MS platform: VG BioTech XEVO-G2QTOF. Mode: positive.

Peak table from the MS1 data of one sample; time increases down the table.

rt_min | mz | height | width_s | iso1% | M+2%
10.27 | 186.981 | 4.2e2 | 6 | - | -
10.28 | 142.122 | 5.4e2 | 12 | - | -
10.29 | 112.518 | 4.1e2 | 3 | - | -
10.30 | 111.520 | 6.2e2 | 1 | - | -
10.30 | 113.016 | 4.0e2 | 1 | - | -
10.30 | 112.516 | 4.0e2 | 1 | - | -
10.31 | 142.121 | 5.6e2 | 2 | - | -
10.32 | 224.164 | 4.0e2 | 2 | - | -
10.33 | 131.534 | 4.0e2 | 1 | - | -
10.34 | 142.122 | 5.8e2 | 6 | - | -
10.35 | 139.987 | 5.4e2 | 3 | - | -
10.36 | 186.980 | 3.8e2 | 2 | - | -
10.37 | 283.263 | 1.1e3 | 4 | - | -
10.37 | 131.533 | 4.0e2 | 1 | - | -
10.37 | 141.982 | 3.7e2 | 1 | - | -
10.39 | 224.167 | 3.8e2 | 4 | - | -
10.43 | 283.263 | 8.1e2 | 2 | - | -
10.43 | 313.272 | 7.0e2 | 5 | - | -
10.45 | 283.268 | 5.4e2 | 1 | - | -
10.46 | 113.017 | 3.9e2 | 4 | - | -
10.47 | 255.211 | 3.8e2 | 2 | - | -
10.47 | 313.275 | 8.7e2 | 3 | - | -
10.47 | 173.133 | 4.3e2 | 3 | - | -
10.49 | 283.265 | 7.3e2 | 2 | - | -
10.50 | 301.214 | 4.2e2 | 2 | - | -
10.50 | 186.982 | 3.9e2 | 2 | - | -
10.50 | 313.270 | 6.2e2 | 2 | - | -
10.52 | 313.273 | 6.9e2 | 1 | - | -
10.53 | 90.507 | 5.7e2 | 1 | - | -
10.54 | 223.986 | 5.2e2 | 1 | - | -
10.57 | 163.043 | 4.4e2 | 1 | - | -
10.57 | 313.275 | 6.9e2 | 2 | - | -
10.57 | 113.016 | 4.1e2 | 5 | - | -
10.57 | 283.264 | 7.2e2 | 9 | - | -
10.58 | 186.983 | 4.4e2 | 2 | - | -
10.58 | 156.990 | 3.7e2 | 1 | - | -
10.59 | 313.273 | 6.6e2 | 1 | - | -
10.59 | 223.990 | 5.5e2 | 1 | - | -
10.60 | 142.122 | 3.7e2 | 1 | - | -
10.62 | 223.989 | 5.3e2 | 1 | - | -
10.64 | 313.279 | 4.0e2 | 1 | - | -
10.66 | 283.265 | 6.3e2 | 1 | - | -
10.66 | 313.271 | 5.1e2 | 2 | - | -
10.67 | 142.123 | 7.5e2 | 1 | - | -
10.68 | 313.276 | 6.5e2 | 1 | - | -
10.68 | 142.121 | 4.1e2 | 0 | - | -
10.69 | 142.121 | 5.0e2 | 1 | - | -
10.71 | 223.988 | 4.5e2 | 2 | - | -
10.71 | 186.983 | 3.7e2 | 2 | - | -
10.71 | 141.983 | 4.2e2 | 4 | - | -
10.72 | 113.017 | 4.7e2 | 4 | - | -
10.72 | 139.988 | 8.2e2 | 6 | - | -
10.73 | 224.166 | 4.3e2 | 1 | - | -
10.73 | 90.506 | 8.2e2 | 3 | - | -
10.73 | 186.979 | 4.4e2 | 1 | 23 | -
10.73 | 112.518 | 4.4e2 | 2 | - | -
10.74 | 184.985 | 9.6e2 | 18 | - | -
10.74 | 90.509 | 3.8e2 | 0 | - | -
10.75 | 111.521 | 7.7e2 | 3 | - | -
10.75 | 224.164 | 5.2e2 | 2 | - | -
10.76 | 284.911 | 4.2e2 | 2 | - | -
10.80 | 337.273 | 4.1e2 | 2 | - | -
10.80 | 608.267 | 6.6e2 | 1 | - | -
10.80 | 224.166 | 6.5e2 | 1 | - | -
10.81 | 224.163 | 5.2e2 | 1 | - | -
10.82 | 255.232 | 4.2e2 | 3 | - | -
10.83 | 608.264 | 9.9e2 | 1 | - | -
10.83 | 224.165 | 8.2e2 | 1 | - | -
10.84 | 608.249 | 5.6e2 | 3 | - | -
10.85 | 265.249 | 5.2e2 | 1 | - | -
10.86 | 101.068 | 4.5e2 | 1 | - | -
10.86 | 570.596 | 7.2e2 | 1 | - | -
10.86 | 263.237 | 5.7e2 | 3 | - | -
10.86 | 570.609 | 5.2e2 | 1 | - | -
10.87 | 265.255 | 4.0e2 | 1 | - | -
10.87 | 255.236 | 4.9e2 | 1 | - | -
10.87 | 284.266 | 5.8e2 | 2 | - | -
10.87 | 85.078 | 4.4e2 | 1 | - | -
10.87 | 591.384 | 4.0e2 | 1 | - | -
10.88 | 547.361 | 4.2e2 | 2 | 41 | -
10.88 | 607.256 | 7.2e2 | 1 | - | -
10.88 | 255.231 | 6.1e2 | 5 | - | -
10.88 | 465.383 | 4.6e2 | 3 | - | -
10.89 | 599.634 | 1.0e3 | 1 | - | -
10.89 | 459.309 | 3.9e2 | 1 | - | -
10.89 | 153.127 | 5.6e2 | 5 | - | -
10.89 | 503.336 | 4.8e2 | 1 | - | -
10.89 | 503.323 | 4.0e2 | 1 | - | -
10.90 | 297.242 | 6.2e2 | 5 | - | -
10.90 | 249.257 | 5.9e2 | 1 | - | -
10.90 | 279.231 | 8.6e2 | 5 | - | -
10.90 | 459.315 | 4.0e2 | 2 | - | -
10.90 | 570.594 | 3.9e2 | 3 | - | -
10.90 | 509.405 | 4.2e2 | 3 | - | -
10.90 | 466.408 | 3.9e2 | 2 | - | -
10.91 | 459.306 | 5.6e2 | 3 | - | -
10.91 | 570.455 | 5.2e2 | 4 | - | -
10.91 | 598.642 | 4.8e2 | 2 | - | -
10.91 | 547.358 | 4.0e2 | 2 | - | -
10.93 | 421.353 | 6.7e2 | 3 | - | -
10.93 | 110.019 | 5.4e2 | 2 | - | -
10.93 | 621.267 | 4.2e2 | 4 | - | -
10.93 | 333.302 | 3.7e2 | 3 | - | -
10.93 | 627.658 | 8.4e2 | 1 | - | -
10.93 | 415.282 | 4.7e2 | 3 | - | -
10.93 | 635.407 | 4.4e2 | 2 | - | -
10.93 | 438.372 | 4.2e2 | 2 | - | -
10.93 | 615.403 | 8.3e2 | 2 | - | -
10.93 | 249.260 | 6.9e2 | 2 | - | -
10.94 | 581.395 | 3.8e2 | 1 | - | -
10.94 | 382.249 | 5.0e2 | 3 | - | -
10.94 | 526.428 | 4.6e2 | 4 | - | -
10.94 | 383.257 | 7.3e2 | 2 | - | -
10.94 | 352.319 | 4.6e2 | 4 | - | -
10.94 | 466.414 | 4.0e2 | 1 | - | -
10.94 | 315.195 | 3.9e2 | 3 | - | -
10.94 | 317.210 | 9.0e2 | 2 | - | -
10.94 | 102.128 | 4.1e2 | 3 | - | -
10.94 | 167.105 | 6.1e2 | 2 | - | -
10.94 | 233.154 | 5.5e2 | 1 | - | -
10.94 | 435.284 | 4.6e2 | 1 | - | -
10.95 | 591.387 | 5.1e2 | 2 | - | -
10.95 | 381.243 | 7.3e2 | 3 | - | -
10.95 | 526.434 | 6.5e2 | 2 | - | -
10.95 | 255.235 | 5.6e2 | 1 | - | -
10.95 | 459.313 | 5.3e2 | 1 | - | -
10.95 | 109.101 | 3.7e2 | 4 | - | -
10.95 | 383.251 | 4.4e2 | 1 | - | -
10.95 | 316.202 | 4.0e2 | 1 | - | -
10.95 | 618.409 | 3.9e2 | 1 | - | -
10.95 | 284.258 | 3.7e2 | 0 | - | -
10.95 | 110.021 | 4.7e2 | 1 | - | -
10.96 | 268.272 | 9.6e2 | 1 | - | -
10.96 | 616.402 | 5.5e2 | 1 | - | -
10.96 | 465.383 | 4.8e2 | 1 | - | -
10.96 | 570.461 | 4.2e2 | 1 | - | -
10.96 | 547.363 | 3.9e2 | 1 | - | -
10.96 | 482.405 | 6.0e2 | 4 | - | -
10.96 | 102.126 | 5.1e2 | 1 | - | -
10.96 | 435.289 | 4.4e2 | 4 | - | -
10.96 | 333.298 | 4.0e2 | 1 | - | -
10.96 | 421.354 | 5.6e2 | 3 | - | -
10.96 | 547.353 | 3.7e2 | 1 | - | -
10.96 | 153.130 | 3.7e2 | 4 | - | -
10.97 | 422.384 | 3.9e2 | 3 | - | -
10.97 | 503.334 | 6.6e2 | 2 | - | -
10.97 | 615.414 | 6.0e2 | 1 | - | -
10.97 | 616.425 | 4.6e2 | 1 | - | -
10.97 | 627.673 | 4.6e2 | 1 | - | -
10.97 | 482.410 | 5.8e2 | 2 | - | -
10.97 | 438.380 | 7.2e2 | 2 | - | -
10.98 | 297.244 | 6.1e2 | 4 | - | -
10.98 | 599.408 | 5.4e2 | 2 | - | -
10.98 | 255.231 | 4.9e2 | 4 | - | -
10.98 | 620.259 | 3.8e2 | 1 | - | -
10.98 | 207.160 | 4.5e2 | 1 | - | -
10.98 | 226.179 | 4.2e2 | 2 | - | -
10.98 | 169.084 | 3.8e2 | 1 | - | -
10.98 | 187.127 | 3.7e2 | 1 | - | -
10.98 | 371.254 | 5.1e2 | 2 | 23 | -
10.98 | 482.403 | 6.1e2 | 2 | - | -
10.98 | 525.232 | 3.8e2 | 1 | - | -
10.98 | 149.023 | 1.0e3 | 10 | - | -
10.98 | 279.229 | 3.9e2 | 1 | - | -
10.99 | 268.270 | 5.9e2 | 2 | - | -
10.99 | 377.326 | 1.0e3 | 8 | - | -
10.99 | 333.297 | 5.1e2 | 1 | - | -
10.99 | 354.413 | 4.1e2 | 2 | - | -
10.99 | 438.379 | 5.0e2 | 1 | - | -
10.99 | 153.127 | 4.6e2 | 1 | - | -
10.99 | 438.373 | 4.3e2 | 2 | - | -
10.99 | 240.160 | 3.7e2 | 4 | - | -
11.00 | 415.278 | 6.3e2 | 3 | - | -
11.00 | 179.069 | 4.9e2 | 2 | - | -
11.00 | 130.159 | 3.7e2 | 1 | - | -
11.00 | 124.087 | 4.7e2 | 2 | - | -
11.00 | 607.268 | 3.9e2 | 1 | - | -
11.00 | 777.238 | 6.4e2 | 1 | - | -
11.01 | 694.188 | 5.0e2 | 2 | - | -
11.01 | 279.233 | 4.8e2 | 2 | - | -
11.01 | 526.428 | 4.6e2 | 0 | - | -
11.01 | 693.179 | 1.0e3 | 2 | 44 | -
11.01 | 391.287 | 4.4e2 | 3 | 23 | -
11.01 | 240.159 | 3.7e2 | 1 | - | -
11.01 | 207.158 | 4.3e2 | 1 | - | -
11.02 | 710.210 | 7.6e2 | 1 | - | -
11.02 | 778.263 | 5.6e2 | 1 | - | -
11.02 | 731.133 | 5.6e2 | 2 | - | -
11.02 | 621.273 | 5.0e2 | 3 | - | -
11.02 | 752.211 | 4.0e2 | 2 | - | -
11.02 | 763.231 | 6.7e2 | 1 | - | -
11.02 | 731.142 | 6.6e2 | 2 | 67 | -
11.02 | 225.169 | 5.7e2 | 3 | - | -
11.02 | 181.119 | 4.0e2 | 1 | - | -
11.02 | 777.237 | 8.1e2 | 1 | - | -
11.02 | 268.276 | 4.2e2 | 1 | - | -
11.03 | 621.267 | 5.5e2 | 1 | - | -
11.03 | 171.148 | 8.1e2 | 9 | - | -
11.03 | 777.223 | 3.7e2 | 1 | - | -
11.03 | 525.225 | 4.7e2 | 1 | - | -
11.03 | 279.228 | 4.2e2 | 1 | - | -
11.03 | 778.263 | 4.0e2 | 1 | - | -
11.03 | 130.158 | 3.9e2 | 1 | - | -
11.03 | 295.227 | 3.7e2 | 1 | - | -
11.04 | 268.271 | 4.7e2 | 3 | - | -
11.04 | 153.128 | 4.9e2 | 1 | - | -
11.04 | 226.178 | 4.7e2 | 1 | - | -
11.04 | 609.295 | 4.0e2 | 1 | - | -
11.04 | 315.250 | 5.3e2 | 1 | - | -
11.05 | 526.435 | 4.0e2 | 1 | - | -
11.05 | 622.279 | 4.6e2 | 1 | - | -
11.05 | 251.185 | 4.2e2 | 0 | - | -
11.05 | 279.089 | 4.1e2 | 1 | - | -
11.05 | 356.355 | 6.3e2 | 3 | - | -
11.06 | 525.232 | 6.0e2 | 1 | 31 | -
11.06 | 225.170 | 4.6e2 | 1 | - | -
11.06 | 563.197 | 3.9e2 | 1 | - | -
11.06 | 136.021 | 3.7e2 | 4 | - | -
11.06 | 611.331 | 4.2e2 | 2 | - | -
11.06 | 207.161 | 4.6e2 | 2 | - | -
11.06 | 240.162 | 3.8e2 | 3 | - | -
11.06 | 130.158 | 3.8e2 | 2 | - | -
11.06 | 609.273 | 6.3e2 | 1 | 38 | -
11.07 | 525.221 | 5.1e2 | 1 | 33 | -
11.07 | 226.182 | 4.8e2 | 1 | - | -
11.07 | 153.140 | 3.7e2 | 4 | - | -
11.08 | 257.266 | 9.3e2 | 1 | - | -
11.08 | 793.238 | 8.2e2 | 1 | 44 | -
11.09 | 267.266 | 8.0e2 | 1 | 27 | -
11.10 | 225.167 | 6.4e2 | 2 | - | -
11.10 | 1280.487 | 3.9e2 | 1 | 58 | -
11.10 | 653.268 | 6.3e2 | 2 | - | -
11.10 | 207.160 | 5.4e2 | 1 | - | -
11.10 | 354.410 | 4.7e2 | 1 | 20 | -
11.10 | 1279.489 | 6.4e2 | 2 | - | -
11.10 | 338.348 | 7.4e2 | 1 | 36 | -
11.10 | 1240.518 | 7.4e2 | 1 | - | -
11.10 | 240.158 | 4.7e2 | 2 | - | -
11.11 | 284.290 | 5.0e2 | 2 | - | -
11.11 | 1240.496 | 4.5e2 | 1 | - | -
11.11 | 794.255 | 4.1e2 | 1 | - | -
11.11 | 225.165 | 4.8e2 | 1 | - | -
11.11 | 793.231 | 4.4e2 | 1 | - | -
11.11 | 794.244 | 3.9e2 | 1 | - | -
11.11 | 637.271 | 5.4e2 | 2 | - | -
11.12 | 1240.531 | 6.9e2 | 1 | - | -
11.12 | 371.100 | 4.4e2 | 0 | - | -
11.12 | 104.107 | 5.6e2 | 1 | - | -
11.12 | 270.278 | 6.8e2 | 2 | - | -
11.12 | 245.118 | 5.1e2 | 1 | - | -
11.12 | 182.190 | 3.8e2 | 1 | - | -
11.12 | 207.154 | 4.3e2 | 1 | - | -
11.13 | 283.259 | 5.7e2 | 1 | - | -
11.13 | 112.087 | 4.7e2 | 1 | - | -
11.13 | 171.149 | 7.9e2 | 4 | - | -
11.13 | 267.271 | 7.3e2 | 2 | - | -
11.13 | 124.086 | 4.3e2 | 2 | - | -
11.13 | 240.161 | 7.1e2 | 4 | - | -
11.13 | 207.159 | 4.5e2 | 1 | - | -
11.13 | 609.271 | 8.0e2 | 0 | 50 | -
11.13 | 661.236 | 3.8e2 | 1 | - | -
11.14 | 391.287 | 3.7e2 | 1 | - | -
11.14 | 235.178 | 5.0e2 | 1 | - | -
11.14 | 153.137 | 4.7e2 | 2 | - | -
11.14 | 338.342 | 5.8e2 | 2 | - | -
11.15 | 281.248 | 5.6e2 | 2 | - | -
11.15 | 609.280 | 5.0e2 | 0 | - | -
11.15 | 149.024 | 4.6e2 | 4 | - | -
11.15 | 660.240 | 3.9e2 | 1 | - | -
11.15 | 354.409 | 4.7e2 | 4 | - | -
11.15 | 254.151 | 4.0e2 | 1 | - | -
11.15 | 279.231 | 3.8e2 | 1 | - | -
11.16 | 599.411 | 4.6e2 | 1 | 42 | -
11.16 | 1241.520 | 3.7e2 | 1 | - | -
11.16 | 225.168 | 7.9e2 | 5 | - | -
11.16 | 283.263 | 5.4e2 | 2 | - | -
11.16 | 200.128 | 4.0e2 | 1 | - | -
11.16 | 226.179 | 6.7e2 | 3 | - | -
11.17 | 146.980 | 9.6e2 | 19 | - | -
11.17 | 207.160 | 5.3e2 | 4 | - | -
11.17 | 609.279 | 5.3e2 | 2 | - | -
11.17 | 135.079 | 3.9e2 | 3 | - | -
11.18 | 638.268 | 7.1e2 | 2 | - | -
11.18 | 1185.551 | 7.8e2 | 1 | - | -
11.18 | 641.260 | 8.3e2 | 2 | - | -
11.18 | 184.132 | 4.8e2 | 1 | - | -
11.18 | 657.251 | 4.5e2 | 2 | - | -
11.18 | 171.146 | 6.0e2 | 1 | - | -
11.18 | 1185.543 | 9.2e2 | 2 | - | -
11.18 | 625.264 | 6.7e2 | 0 | - | -
11.18 | 609.270 | 5.5e2 | 3 | - | -
11.19 | 1186.528 | 4.7e2 | 1 | 36 | -
11.19 | 153.140 | 5.0e2 | 2 | - | -
11.19 | 1186.550 | 9.2e2 | 2 | 35 | -
11.19 | 235.179 | 4.1e2 | 1 | - | -
11.19 | 240.165 | 4.2e2 | 0 | - | -
11.19 | 1185.567 | 6.3e2 | 1 | 57 | 51
11.20 | 184.133 | 8.1e2 | 15 | - | -
11.20 | 638.275 | 6.1e2 | 1 | - | -
11.21 | 226.181 | 6.1e2 | 3 | - | -
11.21 | 240.160 | 5.0e2 | 1 | - | -
11.21 | 111.021 | 4.0e2 | 1 | - | -
11.21 | 631.226 | 6.8e2 | 1 | - | -
11.21 | 631.240 | 6.0e2 | 1 | - | -
11.21 | 254.154 | 4.4e2 | 2 | - | -
11.22 | 153.136 | 5.8e2 | 1 | - | -
11.22 | 270.280 | 4.9e2 | 3 | - | -
11.22 | 272.283 | 4.4e2 | 1 | - | -
11.22 | 525.220 | 5.0e2 | 1 | - | -
11.22 | 525.228 | 6.9e2 | 3 | 36 | 18
11.22 | 158.119 | 3.7e2 | 1 | - | -
11.22 | 245.115 | 5.6e2 | 5 | - | -
11.22 | 299.203 | 3.8e2 | 1 | - | -
11.23 | 181.124 | 4.0e2 | 2 | - | -
11.23 | 225.169 | 7.2e2 | 2 | - | -
11.24 | 354.410 | 6.1e2 | 3 | - | -
11.24 | 226.178 | 6.1e2 | 3 | - | -
11.24 | 207.158 | 5.0e2 | 4 | - | -
11.25 | 622.282 | 5.4e2 | 1 | - | -
11.25 | 142.100 | 4.2e2 | 1 | - | -
11.25 | 153.138 | 6.8e2 | 8 | - | -
11.25 | 592.275 | 6.5e2 | 2 | - | -
11.27 | 171.149 | 7.6e2 | 4 | - | -
11.27 | 245.115 | 4.8e2 | 1 | - | -
11.27 | 143.129 | 4.9e2 | 1 | - | -
11.27 | 289.141 | 4.1e2 | 3 | - | -
11.27 | 621.274 | 8.0e2 | 2 | 40 | -
11.27 | 339.345 | 4.4e2 | 1 | - | -
11.27 | 594.281 | 9.5e2 | 1 | - | -
11.28 | 339.341 | 7.0e2 | 1 | - | -
11.28 | 236.144 | 4.0e2 | 1 | 23 | -
11.28 | 422.297 | 7.4e2 | 1 | - | -
11.29 | 225.169 | 8.9e2 | 3 | - | -
11.29 | 171.151 | 6.9e2 | 1 | - | -
11.30 | 240.158 | 4.4e2 | 3 | - | -
11.30 | 143.125 | 5.6e2 | 4 | - | -
11.31 | 422.303 | 1.0e3 | 2 | - | -
11.31 | 226.183 | 4.4e2 | 1 | - | -
11.31 | 235.182 | 4.1e2 | 2 | - | -
11.32 | 240.161 | 4.8e2 | 2 | - | -
11.32 | 621.268 | 4.2e2 | 1 | - | -
11.32 | 251.184 | 4.2e2 | 3 | - | -
11.32 | 254.154 | 3.9e2 | 3 | - | -
11.32 | 112.087 | 4.1e2 | 1 | - | -
11.32 | 158.116 | 3.9e2 | 1 | - | -
11.33 | 623.291 | 4.6e2 | 1 | - | -
11.33 | 593.280 | 9.8e2 | 2 | - | -
11.33 | 104.107 | 8.8e2 | 7 | - | -
11.33 | 621.261 | 5.0e2 | 1 | - | -
11.34 | 593.272 | 1.0e3 | 3 | - | -
11.34 | 130.159 | 6.7e2 | 6 | - | -
11.34 | 143.126 | 6.3e2 | 4 | - | -
11.34 | 112.086 | 4.9e2 | 3 | - | -
11.34 | 240.158 | 6.2e2 | 1 | - | -
11.34 | 354.414 | 4.4e2 | 1 | - | -
11.34 | 236.144 | 3.9e2 | 1 | - | -
11.34 | 271.273 | 3.7e2 | 2 | - | -
11.35 | 226.182 | 5.6e2 | 1 | - | -
11.35 | 158.119 | 4.0e2 | 2 | - | -
11.35 | 225.168 | 8.6e2 | 5 | - | -
11.35 | 240.162 | 6.2e2 | 1 | - | -
11.35 | 532.324 | 3.8e2 | 2 | - | -
11.35 | 587.334 | 3.9e2 | 3 | - | -
11.36 | 149.024 | 3.7e2 | 2 | - | -
11.36 | 526.232 | 6.6e2 | 4 | - | -
11.36 | 621.268 | 5.5e2 | 1 | - | -
11.36 | 289.144 | 3.9e2 | 4 | - | -
11.37 | 226.179 | 5.5e2 | 4 | - | -
11.37 | 200.128 | 5.2e2 | 5 | - | -
11.37 | 184.133 | 7.0e2 | 2 | - | -
11.37 | 158.116 | 4.2e2 | 1 | - | -
11.37 | 124.087 | 4.9e2 | 2 | - | -
11.38 | 354.417 | 4.1e2 | 1 | - | -
11.38 | 171.152 | 5.2e2 | 1 | - | -
11.39 | 622.271 | 8.8e2 | 1 | - | -
11.39 | 233.078 | 3.8e2 | 1 | - | -
11.39 | 638.275 | 5.3e2 | 1 | - | -
11.40 | 640.281 | 9.8e2 | 1 | - | -
11.40 | 694.295 | 3.8e2 | 1 | 44 | -
11.40 | 274.138 | 6.6e2 | 1 | - | -
11.40 | 671.273 | 5.4e2 | 2 | 45 | -
11.40 | 657.287 | 4.1e2 | 1 | - | -
11.40 | 1253.559 | 5.8e2 | 4 | - | -
11.40 | 621.268 | 4.8e2 | 3 | - | -
11.40 | 648.260 | 3.9e2 | 1 | - | -
11.40 | 640.287 | 7.0e2 | 4 | - | -
11.41 | 608.236 | 6.3e2 | 1 | - | -
11.41 | 274.141 | 5.7e2 | 1 | - | -
11.41 | 1216.600 | 5.6e2 | 1 | - | -
11.41 | 638.280 | 4.6e2 | 1 | - | -
11.41 | 1254.543 | 3.8e2 | 2 | - | -
11.41 | 1252.568 | 9.4e2 | 1 | - | -
11.41 | 1216.580 | 7.6e2 | 2 | - | -
11.41 | 245.113 | 4.9e2 | 1 | - | -
11.41 | 652.296 | 5.5e2 | 1 | - | -
11.42 | 647.239 | 7.6e2 | 1 | - | -
11.42 | 354.409 | 5.0e2 | 1 | - | -
11.42 | 648.258 | 4.3e2 | 3 | - | -
11.42 | 622.271 | 5.4e2 | 2 | - | -
11.42 | 640.278 | 3.8e2 | 2 | 42 | -
